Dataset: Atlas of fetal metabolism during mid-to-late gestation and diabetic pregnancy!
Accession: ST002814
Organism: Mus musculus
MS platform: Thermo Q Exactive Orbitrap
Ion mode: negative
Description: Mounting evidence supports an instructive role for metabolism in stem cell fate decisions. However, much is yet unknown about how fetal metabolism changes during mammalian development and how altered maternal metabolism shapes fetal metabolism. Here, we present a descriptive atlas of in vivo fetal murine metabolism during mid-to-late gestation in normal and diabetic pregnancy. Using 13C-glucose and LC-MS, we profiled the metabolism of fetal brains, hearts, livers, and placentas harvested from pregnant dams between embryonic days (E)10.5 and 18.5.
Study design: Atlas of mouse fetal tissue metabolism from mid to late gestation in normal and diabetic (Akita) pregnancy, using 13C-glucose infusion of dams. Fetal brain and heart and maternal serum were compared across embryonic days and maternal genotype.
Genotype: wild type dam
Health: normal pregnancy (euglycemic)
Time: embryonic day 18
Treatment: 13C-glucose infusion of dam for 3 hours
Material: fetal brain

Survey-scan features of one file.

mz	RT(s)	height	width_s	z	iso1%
71.048	205	1.2e4	32	-	-
111.043	205	8.8e3	22	-	-
188.055	208	7.5e4	45	-	-
243.133	208	5.8e4	70	-	-
144.028	208	5.3e4	48	-	-
198.953	208	4.2e4	173	-	-
256.092	208	3.6e4	38	-	-
407.144	208	1.6e4	38	-	-
165.054	208	1.4e4	22	-	-
173.091	208	1.1e4	29	-	-
195.032	208	1.0e4	19	-	-
180.032	211	1.4e5	41	1	8
180.040	211	7.3e4	35	-	-
430.094	211	2.5e4	19	-	-
473.152	211	1.3e4	22	-	-
435.196	211	1.0e4	13	-	-
164.001	214	1.6e5	32	-	-
394.090	214	4.3e4	39	-	-
422.072	214	2.1e4	58	-	-
110.974	214	1.9e4	19	-	-
120.995	214	1.6e4	26	-	-
221.029	214	1.2e4	26	-	-
244.098	214	1.1e4	38	-	-
142.994	214	9.3e3	26	-	-
379.013	218	1.6e5	26	1	15
408.113	218	7.6e4	22	-	-
400.090	218	7.1e4	58	-	-
210.984	218	7.0e4	55	-	-
167.015	218	5.4e4	16	-	-
407.108	218	3.8e4	22	-	-
112.039	218	2.7e4	144	-	-
218.188	218	2.3e4	23	-	-
166.005	218	1.9e4	22	-	-
589.096	218	1.7e4	19	-	-
400.994	218	1.7e4	22	-	-
133.059	218	1.6e4	32	-	-
193.026	218	1.3e4	16	-	-
240.097	218	1.0e4	22	-	-
429.090	218	9.9e3	13	-	-
187.998	221	1.8e5	35	-	-
190.016	221	8.1e4	42	-	-
355.023	221	7.8e4	22	-	-
166.009	221	7.7e4	35	-	-
182.955	221	7.3e4	103	-	-
166.024	221	5.8e4	39	-	-
166.039	221	5.0e4	26	-	-
193.080	221	4.8e4	48	-	-
142.049	221	4.3e4	188	-	-
190.005	221	4.0e4	52	-	-
306.025	221	4.0e4	29	-	-
166.007	221	3.0e4	35	-	-
174.054	221	2.6e4	32	-	-
170.019	221	2.5e4	35	-	-
166.031	221	2.4e4	59	-	-
301.071	221	2.2e4	22	-	-
249.999	221	2.1e4	35	-	-
489.099	221	2.0e4	13	-	-
443.954	221	1.8e4	22	-	-
161.080	221	1.6e4	39	-	-
218.081	221	1.5e4	48	-	-
178.071	221	1.4e4	70	-	-
93.971	221	1.3e4	16	-	-
250.994	221	1.3e4	19	-	-
433.112	221	1.1e4	16	-	-
254.069	221	9.9e3	48	-	-
186.964	221	8.8e3	26	-	-
377.104	224	1.3e5	32	1	14
79.955	224	1.1e5	52	-	-
144.065	224	4.5e4	48	-	-
355.059	224	3.7e4	29	-	-
298.104	224	3.2e4	45	-	-
378.009	224	3.1e4	29	-	-
100.002	224	2.7e4	45	-	-
333.042	224	2.6e4	22	-	-
169.060	224	2.5e4	61	-	-
182.976	224	2.1e4	195	-	-
250.977	224	1.9e4	55	-	-
203.102	224	1.9e4	32	-	-
293.963	224	1.6e4	19	-	-
138.999	224	1.4e4	35	-	-
203.972	224	1.1e4	16	-	-
166.010	227	6.4e4	22	-	-
182.935	227	6.2e4	163	-	-
165.992	227	6.2e4	35	-	-
227.991	227	4.0e4	42	-	-
166.028	227	3.5e4	29	-	-
105.045	227	3.1e4	29	-	-
327.083	227	3.0e4	39	-	-
202.070	227	2.9e4	48	-	-
165.996	227	1.9e4	74	-	-
370.953	227	1.9e4	29	-	-
461.965	227	1.6e4	22	-	-
215.127	227	1.1e4	32	-	-
147.064	230	3.6e4	42	-	-
165.960	230	2.8e4	39	-	-
340.032	230	2.7e4	39	-	-
379.170	230	2.6e4	19	-	-
328.105	230	2.2e4	65	-	-
400.159	230	2.0e4	16	-	-
163.060	230	1.2e4	51	-	-
